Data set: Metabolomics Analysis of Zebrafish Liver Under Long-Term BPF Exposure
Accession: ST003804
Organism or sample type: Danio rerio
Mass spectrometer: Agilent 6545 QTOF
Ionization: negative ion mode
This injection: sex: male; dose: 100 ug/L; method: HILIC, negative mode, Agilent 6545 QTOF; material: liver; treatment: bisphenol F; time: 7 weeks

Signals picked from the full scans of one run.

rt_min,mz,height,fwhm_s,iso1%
4.47,151.0,1.0e3,12,-
4.47,144.0,6.3e2,5,-
4.49,315.0,6.5e2,4,-
4.50,146.0,3.0e3,7,-
4.50,138.0,1.2e3,6,-
4.50,196.1,5.7e2,5,-
4.52,189.0,6.3e3,7,7
4.52,179.1,2.8e3,7,-
4.52,187.1,5.8e2,4,-
4.55,187.0,3.5e3,7,11
4.55,150.0,7.7e2,6,-
4.55,187.5,5.6e2,7,-
4.57,148.0,1.2e3,7,-
4.57,397.0,4.0e2,4,-
4.59,272.9,9.9e2,7,-
4.59,143.1,3.6e2,17,-
4.60,80.9,6.3e3,7,-
4.60,78.9,5.1e3,7,-
4.60,91.0,4.4e3,92,8
4.60,270.9,1.1e3,8,-
4.60,140.9,6.1e2,7,-
4.60,330.9,5.3e2,5,-
4.62,254.9,2.6e3,8,-
4.62,252.9,2.5e3,7,-
4.62,203.1,6.8e2,9,-
4.62,142.9,5.7e2,7,-
4.62,332.9,4.4e2,7,-
4.65,171.0,7.4e2,16,-
4.69,154.9,6.5e2,9,-
4.69,171.0,6.4e2,8,-
4.69,153.0,6.1e2,5,-
4.70,173.0,2.9e3,7,-
4.70,202.1,4.5e2,9,-
4.72,105.0,6.2e2,6,-
4.72,87.0,3.6e2,18,-
4.74,171.1,2.0e3,7,-
4.77,286.9,9.1e2,11,-
4.79,346.9,6.6e2,12,-
4.79,115.1,4.0e2,20,-
4.80,208.9,6.2e3,11,11
4.80,173.1,7.6e2,8,-
4.80,312.9,4.1e2,4,-
4.80,133.0,3.8e2,5,-
4.82,97.0,8.6e3,8,-
4.82,210.9,2.8e3,11,17
4.82,227.0,2.7e3,13,-
4.82,134.9,9.0e2,7,-
4.82,229.0,9.0e2,14,-
4.82,132.0,7.6e2,8,-
4.82,134.9,6.0e2,7,-
4.82,330.9,4.6e2,6,-
4.82,132.9,4.3e2,5,-
4.84,99.0,3.0e3,7,-
4.84,125.9,4.7e2,17,-
4.84,288.9,4.0e2,10,-
4.84,113.0,3.8e2,21,-
4.85,246.1,7.4e2,9,-
4.85,212.0,5.3e2,7,-
4.85,75.0,3.6e2,19,-
4.85,92.9,3.6e2,4,-
4.87,149.0,7.3e2,9,-
4.87,348.9,5.0e2,12,-
4.88,123.9,7.0e2,15,-
4.92,116.1,2.4e3,8,-
4.92,81.0,4.1e2,24,-
4.93,140.1,3.6e2,39,-
4.95,135.0,4.0e3,9,-
4.98,173.0,7.2e3,26,7
4.98,114.1,3.5e3,7,12
4.98,89.0,5.5e2,5,-
4.98,174.0,5.3e2,37,-
5.00,282.1,1.1e3,9,-
5.02,157.1,3.9e2,27,-
5.03,138.0,3.0e3,9,-
5.03,312.0,6.6e2,7,-
5.03,157.0,5.9e2,13,-
5.05,132.0,6.0e2,6,-
5.07,310.1,4.6e2,8,-
5.08,71.0,4.4e2,25,-
5.08,184.1,4.2e2,72,-
5.10,179.1,2.0e3,10,-
5.10,215.0,6.2e2,19,-
5.10,88.0,5.4e2,7,-
5.10,131.0,4.6e2,7,-
5.10,311.2,3.7e2,21,-
5.12,89.0,1.0e3,14,-
5.12,361.0,4.2e2,10,-
5.13,169.1,3.8e2,28,-
5.18,165.0,1.5e3,9,-
5.18,154.9,7.8e2,24,-
5.18,339.9,6.6e2,190,-
5.18,232.9,5.6e2,20,-
5.20,95.0,9.7e3,112,-
5.20,173.0,3.9e3,28,-
5.22,194.9,1.4e3,61,-
5.22,97.0,4.6e2,100,-
5.22,175.0,3.9e2,20,-
5.25,115.1,4.1e2,15,-
5.27,239.0,5.7e2,8,-
5.27,335.0,4.6e2,7,-
5.28,135.0,1.9e4,9,4
5.28,309.0,1.3e3,9,-
5.30,145.0,5.2e2,16,-
5.30,327.1,4.3e2,6,-
5.32,337.9,1.6e3,257,-
5.32,252.1,1.2e3,10,-
5.33,180.1,1.9e3,8,-
5.33,354.0,4.5e2,6,-
5.35,157.1,3.7e2,28,-
5.37,167.0,6.6e3,8,5
5.37,335.1,1.2e3,6,-
5.37,143.1,5.7e2,12,-
5.37,140.1,3.6e2,8,-
5.40,174.0,1.1e3,13,-
5.40,560.9,4.2e2,177,-
5.43,168.1,4.5e2,7,-
5.43,105.9,3.6e2,13,-
5.45,395.1,1.3e3,10,-
5.47,171.0,1.0e3,10,-
5.47,415.1,8.8e2,7,-
5.47,154.0,4.2e2,13,-
5.47,402.0,3.9e2,5,-
5.48,203.1,1.0e5,10,6
5.48,99.0,1.5e3,13,-
5.48,403.0,1.3e3,11,-
5.48,407.1,5.3e2,7,-
5.48,385.0,4.4e2,8,-
5.50,377.0,7.4e2,10,-
5.50,127.1,3.9e2,6,-
5.51,102.1,5.5e2,7,-
5.53,129.0,8.2e2,72,-
5.56,383.1,8.4e2,7,-
5.56,87.0,4.2e2,41,-
5.58,206.0,4.1e2,5,-
5.60,113.0,2.7e3,4,-
5.60,360.0,4.2e2,15,-
5.60,391.1,3.8e2,5,-
5.61,245.0,1.1e4,8,7
5.61,115.1,3.9e2,19,-
5.63,217.0,1.6e3,19,-
5.63,191.0,1.3e3,37,-
5.63,131.0,1.0e3,16,-
5.65,119.0,6.2e3,25,-
5.65,215.0,5.1e3,19,-
5.65,366.1,1.2e3,8,-
5.65,463.1,7.5e2,10,-
5.65,85.0,5.2e2,17,-
5.66,179.1,1.8e4,21,6
5.66,89.0,1.2e4,22,3
5.66,367.1,5.2e3,8,15
5.66,71.0,3.0e3,22,-
5.66,161.0,2.9e3,23,-
5.66,113.0,2.9e3,19,-
5.66,101.0,2.4e3,22,-
5.66,143.0,1.6e3,16,-
5.66,116.9,1.3e3,60,-
5.66,547.2,9.7e2,8,-
5.66,149.0,8.3e2,18,-
5.66,311.2,3.8e2,15,-
5.66,107.0,3.6e2,18,-
5.68,359.1,4.7e3,20,15
5.68,283.0,1.1e3,19,-
5.68,349.2,7.2e2,19,-
5.70,104.0,2.4e3,44,-
5.70,784.2,8.0e2,9,-
5.70,225.1,6.3e2,21,-
5.70,283.3,5.3e2,156,-
5.70,344.1,4.3e2,6,-
5.70,216.0,3.6e2,13,-
5.71,195.1,3.8e3,9,8
5.71,242.1,5.6e2,24,-
5.71,169.1,4.6e2,19,-
5.71,473.2,4.3e2,15,-
5.75,201.0,4.4e2,21,-
5.76,175.0,5.9e3,6,-
5.76,147.0,1.1e3,50,-
5.76,190.0,4.6e2,20,-
5.80,165.0,2.1e3,10,-
5.81,174.0,1.7e3,9,-
5.81,128.0,8.6e2,9,-
5.81,160.1,8.4e2,9,-
5.81,191.1,6.3e2,7,-
5.81,209.0,4.7e2,22,-
5.81,227.0,4.5e2,22,-
5.81,172.0,4.3e2,5,-
5.81,187.1,3.6e2,10,-
5.81,157.1,3.6e2,21,-
5.83,204.1,4.8e2,6,-
5.88,174.0,2.2e3,7,-
5.90,298.1,5.2e3,3,13
5.91,87.0,1.8e3,9,-
5.91,146.0,1.4e3,7,-
5.93,175.0,8.6e4,7,4
5.93,118.1,8.0e3,8,7
5.93,115.0,1.5e3,6,-
5.93,351.1,1.4e3,6,-
5.93,347.1,3.9e2,7,-
5.95,304.1,6.4e3,7,10
5.95,363.1,1.0e3,8,-
5.98,300.0,2.6e3,7,-
6.00,320.1,5.8e2,8,-
6.00,749.1,5.2e2,14,-
6.01,874.1,5.5e2,12,-
6.01,115.1,3.9e2,21,-
6.03,624.1,7.2e2,14,-
6.03,999.1,4.1e2,11,-
6.05,124.0,2.9e5,10,2
6.05,80.0,7.0e3,10,-
6.05,499.1,1.5e3,10,-
6.05,168.0,5.5e2,7,-
6.06,249.0,1.9e4,9,5
6.06,88.0,6.4e3,8,-
6.06,130.1,3.6e3,8,-
6.10,81.0,3.6e2,26,-
6.11,195.0,1.1e3,5,-
6.13,105.9,4.0e2,36,-
6.16,171.0,1.6e3,8,-
6.18,318.1,2.4e3,8,-
6.21,381.1,4.7e2,9,-
6.24,298.0,2.5e3,8,13
6.24,279.1,1.3e3,8,-
6.24,271.0,6.0e2,6,-
6.29,195.1,3.4e3,10,-
6.29,194.9,1.1e3,11,-
6.29,403.6,9.5e2,7,-
6.31,173.0,2.8e3,8,-
6.31,808.1,1.3e3,8,-
6.31,116.9,8.8e2,12,-
6.31,154.9,5.8e2,7,-
6.31,328.0,4.6e2,4,-
6.36,154.1,6.7e3,17,8
6.38,319.0,1.5e3,12,-
6.39,205.0,4.3e2,8,-
6.41,145.1,4.2e4,8,5
6.41,291.1,2.2e3,7,-
6.41,300.1,8.2e2,12,-
6.41,128.0,3.8e2,6,-
6.43,313.1,1.5e3,8,-
6.43,127.1,1.3e3,8,-
6.44,337.1,3.6e2,6,-
6.46,167.0,4.0e2,12,-
6.48,277.1,5.7e2,5,-
6.49,131.0,7.8e3,7,5
6.49,113.0,6.4e2,8,-
6.49,114.0,5.3e2,6,-
6.51,129.0,6.4e2,21,-
6.51,237.1,3.7e2,7,-
6.53,191.0,1.6e3,21,-
6.53,305.0,6.7e2,5,-
6.53,487.2,5.7e2,5,-
6.54,664.1,1.6e3,8,25
6.54,473.2,6.0e2,5,-
6.56,209.0,6.4e2,12,-
6.56,286.1,4.0e2,7,-
6.58,175.0,8.0e2,5,-
6.58,266.9,5.4e2,4,-
6.59,346.1,6.5e3,8,11
6.59,111.0,3.3e3,7,-
6.59,79.0,2.0e3,8,-
6.59,453.1,7.7e2,5,-
6.59,189.0,6.0e2,6,-
6.59,688.2,4.3e2,4,-
6.61,255.2,6.7e2,449,-
6.63,418.1,9.5e2,6,-
6.63,653.1,8.0e2,6,-
6.66,306.1,7.3e4,9,7
6.66,613.2,1.7e3,7,24
6.66,272.1,4.9e2,4,-
6.68,635.1,5.6e2,8,-
6.68,152.5,4.1e2,5,-
6.71,328.1,3.7e2,10,-
6.73,146.0,2.5e4,9,4
6.73,102.1,1.3e3,9,-
6.73,293.1,5.1e2,5,-
6.74,128.0,7.2e2,8,-
6.76,662.1,5.2e3,8,20
6.76,540.1,1.5e3,8,-
6.79,488.2,3.0e3,10,23
6.82,161.0,2.2e3,12,-
6.82,214.1,1.5e3,8,-
6.82,556.2,4.3e2,5,-
6.84,174.1,1.6e3,7,-
6.84,341.1,1.1e3,11,-
6.84,131.1,8.7e2,8,-
6.84,179.1,8.5e2,13,-
6.84,516.2,3.8e2,4,-
6.84,101.0,3.7e2,13,-
6.86,133.0,5.9e2,4,-
6.86,268.1,4.7e2,5,-
6.86,281.0,4.4e2,5,-
6.86,221.1,3.6e2,8,-
6.87,474.1,3.6e3,7,17
6.89,174.0,3.6e3,7,-
6.94,103.0,6.2e2,14,-
6.96,132.0,2.9e4,11,4
6.96,115.1,4.2e2,45,-
6.97,88.0,1.6e3,11,-
6.97,182.1,9.1e2,8,-
6.97,79.0,7.4e2,12,-
6.97,168.0,6.4e2,11,-
6.97,123.0,6.3e2,7,-
6.99,97.0,3.6e3,9,-
6.99,244.1,3.0e3,9,-
6.99,228.1,4.4e2,5,-
7.02,154.1,1.2e3,15,-
7.06,117.0,1.1e3,9,-
7.09,171.0,5.1e3,7,-
7.09,179.1,1.0e3,14,-
7.09,194.9,9.0e2,26,-
7.09,327.0,5.8e2,6,-
7.09,166.1,4.5e2,66,-
7.11,193.0,4.2e2,16,-
7.16,323.0,1.2e3,8,-
7.16,134.0,5.8e2,9,-
7.19,147.0,2.0e3,11,-
7.19,173.0,2.0e3,13,15
7.19,558.1,7.8e2,8,-
7.19,83.0,7.3e2,30,-
7.21,101.0,6.4e2,10,-
7.22,145.0,3.2e3,9,-
7.22,188.0,4.9e2,7,-
7.22,154.9,4.2e2,10,-
7.24,293.2,4.0e2,25,-
7.26,503.2,2.0e3,20,-
7.26,341.1,1.1e3,20,-
7.26,116.9,9.6e2,18,-
7.26,96.0,4.2e2,30,-
7.34,606.1,5.3e3,9,18
7.34,210.0,1.3e3,8,-
7.36,347.0,5.6e3,9,11
7.39,229.0,6.2e2,10,-
7.41,426.0,5.2e3,9,12
7.41,613.1,4.5e2,5,-
7.42,84.0,4.6e3,513,-
7.44,504.2,5.6e2,17,-
7.45,399.0,1.1e3,6,-
7.47,333.1,6.5e2,7,-
7.47,601.1,5.4e2,8,-
7.49,196.9,5.7e2,12,-
7.50,79.0,1.7e3,20,-
7.50,91.0,1.6e3,8,-
7.50,175.0,4.7e2,20,-
7.52,194.9,1.1e3,12,-
7.54,292.9,5.0e2,9,-
7.54,140.0,4.5e2,11,-
7.55,97.0,5.3e3,18,-
7.55,231.0,8.1e2,10,-
7.55,89.0,7.6e2,18,-
7.57,115.0,4.8e3,14,-
7.57,71.0,8.0e2,13,-
7.59,133.0,9.1e4,13,3
7.60,207.0,1.6e3,9,-
7.62,153.0,1.4e3,9,-
7.64,357.0,5.5e2,11,-
7.65,259.0,1.7e3,14,-
7.79,289.0,1.7e3,9,-
7.79,237.0,3.9e2,17,-
7.80,91.0,1.6e3,5,-
7.80,221.1,9.8e2,11,-
7.84,565.1,7.0e3,7,13
7.85,163.0,1.4e3,26,-
7.89,665.2,9.8e2,16,-
7.90,173.0,4.9e2,12,-
7.92,362.1,5.4e2,7,-
7.92,403.0,4.0e2,9,-
7.94,91.0,1.7e3,8,-
7.95,169.0,1.5e4,10,4
7.97,115.1,3.8e2,60,-
8.00,149.0,6.7e2,12,-
8.02,263.0,4.3e2,5,-
8.02,528.0,4.3e2,16,-
8.04,185.0,1.6e3,8,-
8.05,259.0,3.5e3,9,-
8.05,119.0,1.6e3,4,-
8.05,519.1,4.3e2,4,-
8.08,506.0,4.3e3,17,12
8.08,357.0,2.7e3,7,-
8.13,139.0,7.0e2,10,-
8.13,143.9,3.9e2,10,-
8.15,270.9,1.2e3,13,-
8.20,174.9,1.8e3,17,-
8.20,252.9,8.3e2,17,-
8.25,97.0,3.6e4,16,-
8.25,194.9,2.2e4,10,2
8.25,80.0,8.8e2,15,-
8.27,99.0,1.5e3,16,-
8.30,283.0,6.5e2,17,-
8.30,176.9,5.5e2,7,-
8.32,264.9,3.8e3,7,-
8.33,167.0,3.5e3,8,-
8.33,79.0,1.7e3,9,-
8.33,371.5,6.2e2,7,-
8.33,744.1,5.7e2,9,-
8.35,245.0,7.4e2,8,-
8.37,89.0,2.7e3,19,-
8.40,91.0,1.8e3,34,-
8.40,194.9,1.3e3,34,-
8.42,83.0,6.7e2,37,-
8.48,116.9,1.2e3,37,-
8.48,77.0,4.1e2,77,-
